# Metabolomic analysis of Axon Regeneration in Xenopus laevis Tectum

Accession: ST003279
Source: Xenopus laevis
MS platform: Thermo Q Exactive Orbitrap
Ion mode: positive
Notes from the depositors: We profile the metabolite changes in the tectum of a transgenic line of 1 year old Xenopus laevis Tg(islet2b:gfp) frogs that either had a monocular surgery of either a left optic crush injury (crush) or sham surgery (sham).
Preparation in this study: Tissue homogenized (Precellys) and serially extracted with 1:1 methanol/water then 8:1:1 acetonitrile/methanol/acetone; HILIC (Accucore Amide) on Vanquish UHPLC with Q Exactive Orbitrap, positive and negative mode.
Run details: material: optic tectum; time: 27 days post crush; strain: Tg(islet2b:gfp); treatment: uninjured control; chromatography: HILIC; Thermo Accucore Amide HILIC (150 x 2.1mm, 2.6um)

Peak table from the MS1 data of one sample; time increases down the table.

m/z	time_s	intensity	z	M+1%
342.2625	207	2.2e5	-	-
434.2650	207	1.6e5	-	-
472.3614	207	1.3e5	-	-
403.1917	207	9.3e4	-	-
749.5282	207	9.0e4	-	-
838.5342	207	9.0e4	-	-
656.3915	207	8.9e4	-	-
91.0535	207	8.6e4	-	-
77.0713	210	1.2e5	-	-
750.5409	212	2.7e5	1	50
790.5353	212	1.6e5	1	47
776.5566	212	1.5e5	1	54
291.2152	212	1.1e5	-	-
748.5248	213	1.2e5	-	-
83.0646	215	9.0e4	-	-
228.2678	216	1.3e6	-	-
146.1171	216	1.3e6	-	-
137.0454	216	1.2e6	-	-
286.3093	216	1.2e6	1	17
258.2781	216	8.9e5	1	19
313.3200	216	8.7e5	1	23
233.2004	216	8.6e5	1	16
432.2786	216	8.1e5	1	24
792.5510	216	7.3e5	1	52
208.1172	216	6.9e5	-	-
282.3145	216	6.2e5	1	19
228.2314	216	6.2e5	-	-
316.3198	216	5.7e5	1	18
476.3047	216	5.7e5	1	24
312.2884	216	5.5e5	-	-
318.2780	216	5.5e5	1	19
452.2657	216	5.5e5	1	17
182.1031	216	4.8e5	-	-
768.5514	216	4.8e5	1	46
195.1485	216	4.2e5	1	13
242.2833	216	4.1e5	-	-
388.2402	216	4.1e5	1	24
132.1016	216	3.9e5	-	-
764.5197	216	3.7e5	1	49
193.1329	216	3.5e5	-	-
156.1378	216	3.4e5	-	-
296.2936	216	3.3e5	-	-
239.1479	216	3.2e5	-	-
520.3308	216	3.2e5	1	26
285.3269	216	2.9e5	1	23
196.2053	216	2.8e5	-	-
83.0564	216	2.7e5	-	-
334.2858	216	2.5e5	-	-
305.1558	216	2.5e5	-	-
766.5363	216	2.5e5	1	57
263.0879	216	2.4e5	-	-
261.1298	216	2.3e5	-	-
314.3403	216	2.3e5	1	26
272.2936	216	2.3e5	-	-
564.3568	216	2.3e5	-	-
200.2366	216	2.1e5	-	-
345.2297	216	2.1e5	-	-
349.3280	216	2.1e5	-	-
186.1846	216	2.0e5	-	-
282.1900	216	2.0e5	-	-
124.0755	216	1.9e5	-	-
332.2700	216	1.9e5	-	-
214.2521	216	1.9e5	-	-
608.3826	216	1.8e5	-	-
200.2002	216	1.8e5	-	-
71.0819	216	1.8e5	-	-
728.5560	216	1.8e5	1	44
358.2263	216	1.8e5	-	-
154.0718	216	1.7e5	-	-
287.3399	216	1.7e5	-	-
554.2856	216	1.6e5	-	-
362.3037	216	1.5e5	-	-
349.1819	216	1.5e5	-	-
430.3874	216	1.4e5	-	-
99.0554	216	1.4e5	-	-
564.3943	216	1.3e5	-	-
752.5567	216	1.2e5	-	-
372.2576	216	1.2e5	-	-
178.0717	216	1.2e5	-	-
212.2001	216	1.2e5	-	-
428.3719	216	1.2e5	1	38
740.5198	216	1.1e5	-	-
536.3630	216	1.1e5	-	-
244.2627	216	1.1e5	-	-
108.0682	216	1.1e5	-	-
370.4029	216	1.0e5	-	-
340.2566	216	1.0e5	-	-
700.5249	216	9.7e4	-	-
352.2518	216	9.3e4	-	-
278.0662	216	9.2e4	-	-
123.0915	216	8.6e4	-	-
134.0804	220	1.8e5	-	-
77.0713	220	1.2e5	-	-
607.9463	221	1.8e5	-	-
115.0865	221	9.3e4	-	-
200.9959	222	1.3e5	-	-
91.1134	223	7.4e5	-	-
578.9033	223	5.2e5	-	-
239.1480	223	3.5e5	-	-
206.1016	223	3.3e5	-	-
554.9036	223	3.2e5	-	-
540.8878	223	1.9e5	-	-
336.3094	223	1.5e5	-	-
224.1848	223	1.4e5	-	-
130.0859	223	1.2e5	-	-
94.0528	223	1.2e5	-	-
322.2940	223	1.2e5	-	-
220.1172	223	9.4e4	-	-
564.8879	224	4.2e5	-	-
620.4345	224	3.6e5	1	42
325.1533	224	3.5e5	-	-
199.0005	224	3.0e5	-	-
444.3303	224	2.9e5	-	-
610.3694	224	2.6e5	-	-
337.2452	224	2.6e5	-	-
378.1966	224	2.2e5	1	28
550.8722	224	2.2e5	-	-
530.2858	224	1.8e5	1	27
350.3251	224	1.5e5	-	-
126.1104	224	1.5e5	-	-
537.8766	224	1.5e5	-	-
389.2558	224	1.4e5	-	-
257.1778	224	1.2e5	-	-
283.1740	224	9.0e4	-	-
457.2923	224	9.0e4	-	-
203.9948	224	8.6e4	-	-
361.2398	224	8.5e4	-	-
532.3825	225	5.0e5	1	31
460.2675	225	4.2e5	-	-
180.0584	225	3.9e5	-	-
388.3923	225	3.6e5	-	-
664.4606	225	2.7e5	-	-
179.0632	225	2.2e5	-	-
680.4777	225	1.7e5	-	-
462.2964	225	9.3e4	-	-
100.0758	225	8.5e4	-	-
346.3091	226	1.2e6	-	-
361.3643	226	9.3e5	-	-
282.3146	226	8.9e5	-	-
88.1124	226	8.7e5	-	-
312.2884	226	7.3e5	-	-
79.9901	226	7.0e5	-	-
268.2108	226	6.5e5	-	-
251.1843	226	6.1e5	1	14
167.1537	226	6.1e5	-	-
318.2780	226	6.0e5	-	-
273.1662	226	5.5e5	-	-
100.0870	226	5.1e5	-	-
576.4085	226	4.9e5	1	28
217.1039	226	4.7e5	-	-
132.1016	226	4.3e5	-	-
353.1440	226	4.2e5	-	-
270.2782	226	4.1e5	-	-
305.1558	226	4.0e5	-	-
261.1299	226	3.7e5	-	-
263.0879	226	3.7e5	-	-
172.1690	226	3.7e5	-	-
566.3434	226	3.7e5	-	-
522.3173	226	3.6e5	-	-
478.2913	226	3.3e5	-	-
393.2844	226	3.2e5	-	-
173.1068	226	3.1e5	-	-
421.3155	226	3.1e5	-	-
144.1378	226	3.1e5	-	-
330.2261	226	2.8e5	-	-
220.0895	226	2.7e5	-	-
285.3269	226	2.7e5	-	-
654.3954	226	2.6e5	-	-
130.1224	226	2.5e5	-	-
332.2702	226	2.4e5	-	-
440.4081	226	2.3e5	-	-
400.3043	226	2.2e5	-	-
432.2364	226	2.1e5	-	-
698.4215	226	2.0e5	-	-
394.3513	226	1.9e5	-	-
155.1537	226	1.8e5	-	-
430.2420	226	1.7e5	-	-
483.1636	226	1.7e5	-	-
399.2491	226	1.6e5	-	-
445.3337	226	1.4e5	-	-
326.2525	226	1.4e5	-	-
452.3200	226	1.4e5	-	-
380.3355	226	1.3e5	-	-
299.1202	226	1.3e5	-	-
482.4033	226	1.3e5	-	-
444.3069	226	1.2e5	-	-
524.3142	226	1.2e5	-	-
568.3401	226	1.1e5	-	-
424.3615	226	1.1e5	-	-
612.3664	226	1.0e5	-	-
468.4393	226	9.7e4	-	-
126.1274	226	9.3e4	-	-
129.1383	226	9.0e4	-	-
309.2453	226	8.6e4	-	-
82.0421	227	1.2e5	-	-
79.0295	228	2.3e5	-	-
95.0242	229	8.0e5	-	-
114.0661	229	1.6e5	-	-
734.5676	230	1.2e6	1	50
758.5666	230	6.8e5	1	47
